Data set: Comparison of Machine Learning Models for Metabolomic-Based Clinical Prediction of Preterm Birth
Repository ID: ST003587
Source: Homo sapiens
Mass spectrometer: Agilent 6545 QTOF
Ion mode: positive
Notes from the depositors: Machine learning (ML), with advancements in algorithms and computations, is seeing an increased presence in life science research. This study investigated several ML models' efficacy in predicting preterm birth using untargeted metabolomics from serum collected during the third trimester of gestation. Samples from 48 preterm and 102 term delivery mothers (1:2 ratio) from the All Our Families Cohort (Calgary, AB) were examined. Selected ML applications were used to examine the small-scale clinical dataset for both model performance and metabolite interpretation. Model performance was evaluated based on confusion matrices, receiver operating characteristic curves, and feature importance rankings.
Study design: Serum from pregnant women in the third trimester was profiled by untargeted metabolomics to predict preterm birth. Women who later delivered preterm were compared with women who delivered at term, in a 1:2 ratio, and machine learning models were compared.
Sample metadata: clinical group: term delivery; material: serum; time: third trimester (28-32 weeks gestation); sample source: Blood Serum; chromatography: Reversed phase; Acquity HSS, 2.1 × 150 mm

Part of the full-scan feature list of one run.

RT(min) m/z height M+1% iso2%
1.08 127.047 1.9e3 - -
1.08 70.065 1.5e3 - -
1.08 228.084 1.4e3 - -
1.08 205.067 1.2e3 - -
1.08 243.083 1.1e3 - -
1.08 152.031 1.0e3 - -
1.08 214.040 7.2e2 - -
1.08 175.048 1.3e3 - -
1.08 104.070 8.2e2 - -
1.09 129.065 1.1e3 - -
1.09 100.075 1.1e3 - -
1.09 276.143 7.4e2 - -
1.10 203.088 7.3e2 - -
1.11 86.096 3.0e3 - -
1.12 153.065 1.7e3 - -
1.12 133.105 1.5e3 - -
1.12 154.047 3.3e3 - -
1.14 261.022 2.4e3 - -
1.15 98.984 1.2e3 - -
1.16 156.036 2.4e3 - -
1.16 131.929 1.7e3 - -
1.16 223.048 1.3e3 - -
1.16 224.936 7.9e2 - -
1.16 172.956 7.9e2 - -
1.17 222.096 9.9e2 - -
1.17 202.059 8.4e2 - -
1.18 103.022 4.0e3 - -
1.18 81.009 1.8e3 - -
1.18 238.013 2.5e3 - -
1.19 286.044 8.5e2 - -
1.20 112.530 4.7e3 - -
1.20 209.059 2.6e3 - -
1.20 94.017 1.0e3 - -
1.20 85.498 7.9e2 - -
1.20 147.030 7.2e2 - -
1.21 191.971 7.6e2 - -
1.21 113.963 3.9e3 - -
1.21 188.000 1.8e3 - -
1.21 104.039 1.7e3 - -
1.21 112.990 1.5e3 - -
1.21 120.014 8.1e2 - -
1.22 94.504 1.3e3 - -
1.22 182.950 1.2e3 - -
1.22 66.004 2.4e3 - -
1.22 193.997 1.1e3 - -
1.22 158.962 1.1e3 - -
1.22 164.920 9.2e2 - -
1.23 72.937 1.9e3 - -
1.23 158.045 1.6e3 - -
1.23 86.517 1.6e3 - -
1.23 321.015 8.4e2 - -
1.23 269.053 5.5e3 - -
1.23 192.979 3.7e3 - -
1.23 215.069 3.4e3 - -
1.23 270.107 2.4e3 - -
1.23 136.048 1.8e3 - -
1.23 89.507 1.6e3 - -
1.23 137.019 1.1e3 - -
1.23 132.003 8.9e2 - -
1.23 132.987 7.9e2 - -
1.24 156.063 2.2e3 - -
1.24 149.046 8.8e2 - -
1.25 219.083 3.6e3 - -
1.25 324.127 1.5e3 - -
1.25 313.079 1.5e3 - -
1.25 196.042 1.2e3 - -
1.25 391.075 9.1e2 - -
1.25 108.043 8.1e2 - -
1.25 208.067 7.4e2 - -
1.26 205.067 4.2e3 - -
1.26 184.058 2.5e3 - -
1.26 240.083 2.4e3 - -
1.26 230.063 2.2e3 - -
1.26 299.028 1.8e3 - -
1.26 332.126 1.5e3 - -
1.26 167.088 1.0e3 - -
1.26 249.093 7.9e2 - -
1.26 302.120 5.6e3 13 -
1.26 148.096 3.7e3 - -
1.26 293.169 3.3e3 - -
1.26 299.195 3.2e3 15 -
1.26 219.100 2.9e3 - -
1.26 284.169 2.6e3 - -
1.26 152.031 2.2e3 - -
1.26 201.122 1.8e3 - -
1.26 84.044 1.7e3 - -
1.26 114.054 1.6e3 - -
1.26 246.097 1.5e3 - -
1.26 287.649 1.4e3 - -
1.26 308.132 1.4e3 - -
1.26 305.083 1.3e3 - -
1.26 292.138 1.3e3 - -
1.26 143.117 1.1e3 - -
1.26 199.077 1.1e3 - -
1.26 230.110 1.0e3 - -
1.26 224.089 9.9e2 - -
1.26 246.134 9.7e2 - -
1.26 56.049 8.3e2 - -
1.26 277.088 8.3e2 - -
1.26 263.109 8.1e2 - -
1.26 325.158 8.0e2 - -
1.27 186.112 5.3e3 - -
1.27 154.086 4.7e3 - -
1.27 104.052 4.4e3 - -
1.27 176.091 4.1e3 - -
1.27 146.090 3.4e3 - -
1.27 204.063 3.1e3 - -
1.27 198.112 3.0e3 - -
1.27 128.070 2.7e3 - -
1.27 172.096 2.6e3 - -
1.27 170.081 2.5e3 - -
1.27 159.027 2.4e3 - -
1.27 203.138 2.3e3 - -
1.27 102.055 2.0e3 - -
1.27 228.122 1.8e3 - -
1.27 357.164 1.6e3 - -
1.27 386.200 1.6e3 - -
1.27 184.107 1.6e3 - -
1.27 259.128 1.6e3 - -
1.27 231.046 1.6e3 - -
1.27 222.131 1.5e3 - -
1.27 247.078 1.5e3 - -
1.27 227.102 1.5e3 - -
1.27 126.065 1.5e3 - -
1.27 248.112 1.5e3 - -
1.27 297.179 1.4e3 - -
1.27 139.050 1.2e3 - -
1.27 191.019 1.2e3 - -
1.27 174.077 1.2e3 - -
1.27 233.117 1.1e3 - -
1.27 250.127 1.1e3 - -
1.27 102.090 9.4e2 - -
1.27 247.129 9.2e2 - -
1.27 309.166 9.0e2 - -
1.27 305.171 8.5e2 - -
1.27 348.163 8.1e2 - -
1.27 326.179 7.7e2 - -
1.27 197.092 7.3e2 - -
1.27 158.117 5.8e3 9 -
1.27 260.112 4.6e3 16 -
1.27 153.064 4.0e3 - -
1.27 166.085 3.7e3 - -
1.27 186.148 3.4e3 - -
1.27 102.127 3.3e3 - -
1.27 216.122 3.1e3 - -
1.27 242.099 3.1e3 - -
1.27 312.110 3.1e3 13 -
1.27 204.123 2.7e3 - -
1.27 231.143 2.4e3 - -
1.27 100.075 2.1e3 - -
1.27 326.122 2.1e3 20 -
1.27 208.153 2.0e3 - -
1.27 234.097 1.9e3 - -
1.27 190.053 1.8e3 - -
1.27 206.138 1.8e3 - -
1.27 337.145 1.8e3 22 56
1.27 146.117 1.7e3 - -
1.27 187.108 1.7e3 - -
1.27 381.135 1.6e3 - -
1.27 174.991 1.5e3 - -
1.27 153.040 1.5e3 - -
1.27 318.078 1.5e3 - -
1.27 318.118 1.5e3 - -
1.27 217.126 1.4e3 - -
1.27 227.138 1.4e3 - -
1.27 288.145 1.3e3 - -
1.27 267.057 1.3e3 - -
1.27 328.221 1.3e3 - -
1.27 206.102 1.2e3 - -
1.27 171.112 1.2e3 - -
1.27 132.065 1.1e3 - -
1.27 196.096 1.1e3 - -
1.27 116.106 1.0e3 - -
1.27 450.195 1.0e3 - -
1.27 110.069 1.0e3 - -
1.27 245.157 1.0e3 - -
1.27 310.145 9.4e2 - -
1.27 214.142 8.4e2 - -
1.27 204.086 8.2e2 - -
1.27 211.068 8.0e2 - -
1.27 275.123 8.0e2 - -
1.28 244.125 3.6e3 - -
1.28 124.075 3.4e3 - -
1.28 226.106 3.3e3 - -
1.28 110.059 3.2e3 - -
1.28 156.101 2.4e3 - -
1.28 152.069 2.3e3 - -
1.28 230.137 1.4e3 - -
1.28 179.080 1.3e3 - -
1.28 234.132 1.3e3 - -
1.28 405.025 1.2e3 - -
1.28 323.195 1.1e3 - -
1.28 340.148 1.1e3 - -
1.28 172.133 1.1e3 - -
1.28 176.127 1.1e3 - -
1.28 170.117 1.1e3 - -
1.28 128.106 9.7e2 - -
1.28 103.054 9.2e2 - -
1.28 211.107 9.1e2 - -
1.28 258.132 8.1e2 - -
1.28 157.097 7.8e2 - -
1.28 366.114 7.7e2 - -
1.28 236.998 3.3e3 - -
1.28 214.107 3.1e3 - -
1.28 138.090 1.9e3 - -
1.28 174.150 1.8e3 - -
1.28 200.126 1.4e3 - -
1.28 209.089 1.3e3 - -
1.28 210.111 1.1e3 - -
1.28 112.050 9.2e2 - -
1.28 125.071 8.5e2 - -
1.28 326.242 7.4e2 - -
1.29 214.068 4.5e3 - -
1.29 188.091 4.0e3 - -
1.29 241.154 3.0e3 - -
1.29 305.119 2.8e3 16 -
1.29 180.101 2.3e3 - -
1.29 261.093 2.3e3 - -
1.29 233.099 1.6e3 - -
1.29 139.074 1.3e3 - -
1.29 260.043 9.1e2 - -
1.29 226.044 8.6e2 - -
1.29 221.032 3.1e3 - -
1.29 172.040 2.2e3 - -
1.29 162.018 1.9e3 - -
1.29 176.549 9.6e2 - -
1.29 130.525 8.7e2 - -
1.29 170.012 7.7e2 - -
1.30 316.136 2.2e3 - -
1.30 89.070 1.5e3 - -
1.30 323.027 1.4e3 - -
1.30 143.032 1.4e3 - -
1.30 185.041 9.0e2 - -
1.30 254.100 8.1e2 - -
1.30 175.048 7.6e2 - -
1.31 138.053 2.5e3 - -
1.31 357.006 1.0e3 - -
1.31 174.013 8.0e2 - -
1.32 244.993 4.8e3 - -
1.32 193.973 1.3e3 - -
1.33 337.040 2.8e3 - -
1.33 174.122 2.3e3 - -
1.33 234.999 1.1e3 - -
1.33 242.137 1.0e3 - -
1.35 159.062 2.9e3 - -
1.38 245.099 2.5e3 11 -
1.39 229.068 5.8e3 - -
1.39 259.024 9.2e2 - -
1.39 69.069 8.9e2 - -
1.40 215.068 2.6e3 - -
1.40 112.530 1.7e3 - -
1.40 115.075 8.7e2 - -
1.41 176.066 1.7e3 - -
1.42 213.036 2.5e3 - -
1.42 114.024 7.7e2 - -
1.43 238.012 8.0e2 - -
1.44 269.054 2.3e3 - -
1.44 158.051 7.6e2 - -
1.45 94.503 9.4e2 - -
1.46 188.000 1.5e3 - -
1.47 133.033 4.6e3 - -
1.47 201.072 2.1e3 - -
1.47 117.054 1.1e3 - -
1.47 167.079 8.7e2 - -
1.48 137.019 1.1e3 - -
1.48 219.017 7.8e2 - -
1.48 172.058 2.3e3 - -
1.49 86.517 1.9e3 - -
1.49 146.117 1.1e3 - -
1.49 244.079 1.6e3 - -
1.50 228.084 2.9e3 - -
1.50 162.997 9.9e2 - -
1.51 215.088 3.5e3 - -
1.52 249.027 1.4e3 - -
1.52 143.118 1.3e3 - -
1.52 208.058 9.7e2 - -
1.52 224.127 1.0e3 - -
1.52 226.068 8.1e2 - -
1.53 175.059 8.4e2 - -
1.53 230.138 8.7e2 - -
1.54 213.123 2.7e3 13 -
1.54 327.190 1.3e3 - -
1.54 179.048 9.8e2 - -
1.54 250.104 3.1e3 - -
1.54 269.185 1.4e3 - -
1.54 176.029 1.3e3 - -
1.54 201.030 1.1e3 - -
1.55 258.133 8.1e2 - -
1.55 291.069 3.7e3 - -
1.55 137.045 1.7e3 - -
1.55 216.054 1.6e3 - -
1.55 282.190 1.2e3 - -
1.56 285.177 1.2e3 - -
1.57 154.083 3.7e3 - -
1.58 393.189 1.0e3 - -
1.58 312.119 8.0e2 - -
1.58 156.084 7.4e2 - -
1.58 128.070 4.6e3 8 -
1.58 109.076 2.2e3 - -
1.59 134.107 5.7e3 - -
1.59 280.091 9.5e2 - -
1.59 232.025 9.4e2 - -
1.59 262.096 2.0e3 - -
1.60 108.042 4.0e3 - -
1.60 163.047 2.4e3 - -
1.61 365.140 2.0e3 - -
1.62 258.095 9.7e2 - -
1.63 260.112 8.6e2 - -
1.64 200.061 1.3e3 - -
1.64 98.059 1.1e3 - -
1.64 136.041 7.7e2 - -
1.64 138.052 1.7e3 - -
1.64 242.099 1.4e3 - -
1.64 234.133 1.3e3 - -
1.65 167.079 1.7e3 - -
1.65 252.089 1.2e3 - -
1.65 190.107 1.2e3 - -
1.66 182.079 3.2e3 - -
1.66 94.504 8.6e2 - -
1.66 159.065 7.3e2 - -
1.67 186.055 1.2e3 - -
1.68 66.004 1.9e3 - -
1.69 251.136 1.9e3 - -
1.70 241.068 2.8e3 - -
1.70 150.052 2.4e3 - -
1.70 203.088 2.0e3 - -
1.71 187.058 3.5e3 - -
1.71 164.107 1.1e3 - -
1.71 88.076 1.9e3 - -
1.72 204.123 2.2e3 - -
1.72 98.025 9.1e2 - -
1.72 242.064 8.2e2 - -
1.73 146.117 1.4e3 - -
1.73 200.127 8.8e2 - -
1.73 185.078 3.6e3 - -
1.74 152.069 4.0e3 - -
1.74 245.099 3.9e3 13 12
1.74 226.143 8.7e2 - -
1.74 240.083 1.1e3 - -
1.75 165.063 1.3e3 - -
1.75 323.063 9.3e2 - -
1.75 185.041 9.1e2 - -
1.76 213.073 5.1e3 - -
1.76 175.059 4.3e3 - -
1.76 170.077 1.3e3 - -
1.76 318.151 8.7e2 - -
1.76 183.062 8.5e2 - -
1.76 237.034 3.0e3 - -
1.76 162.036 2.3e3 - -
1.76 179.079 1.1e3 - -
1.76 197.078 9.9e2 - -
1.77 256.024 1.0e3 - -
1.78 190.045 1.7e3 - -
1.78 113.963 5.5e3 - -
1.78 193.997 1.8e3 - -
1.78 253.066 1.2e3 - -
1.78 158.086 9.0e2 - -
1.79 184.027 2.0e3 - -
1.79 219.053 1.7e3 - -
1.79 166.048 1.5e3 - -
1.79 56.964 1.4e3 - -
1.79 327.095 1.2e3 - -
1.79 69.515 9.0e2 - -
1.79 87.028 8.9e2 - -
1.79 225.054 7.5e2 - -
1.79 275.047 3.6e3 - -
1.79 133.051 3.5e3 - -
1.80 131.001 5.9e3 - -
1.80 269.030 3.7e3 - -
1.80 247.048 3.7e3 10 -
1.80 395.058 3.0e3 - -
1.80 361.076 2.9e3 16 -
1.80 293.053 2.1e3 - -
1.80 155.068 2.0e3 - -
1.80 109.023 1.6e3 - -
1.80 227.052 1.5e3 - -
1.80 107.541 1.2e3 - -
1.80 351.095 1.1e3 - -
1.80 210.989 9.8e2 - -
1.80 217.038 8.9e2 - -
1.80 262.013 8.3e2 - -
1.80 277.094 8.3e2 - -
1.80 288.074 7.9e2 - -
1.80 521.087 7.8e2 - -
1.80 166.017 2.9e3 - -
1.80 97.991 2.0e3 - -
1.80 69.033 1.9e3 - -
1.80 190.107 1.4e3 - -
1.80 181.989 1.2e3 - -
1.80 339.095 9.4e2 - -
1.80 373.076 7.5e2 - -
1.81 164.920 1.3e3 - -
1.81 281.054 9.5e2 - -
1.81 143.001 9.5e2 - -
1.81 241.026 7.5e2 - -
1.81 303.035 1.1e3 - -
1.81 314.120 7.5e2 - -
1.82 72.937 2.3e3 - -
1.82 204.142 8.6e2 - -
1.82 216.125 7.7e2 - -
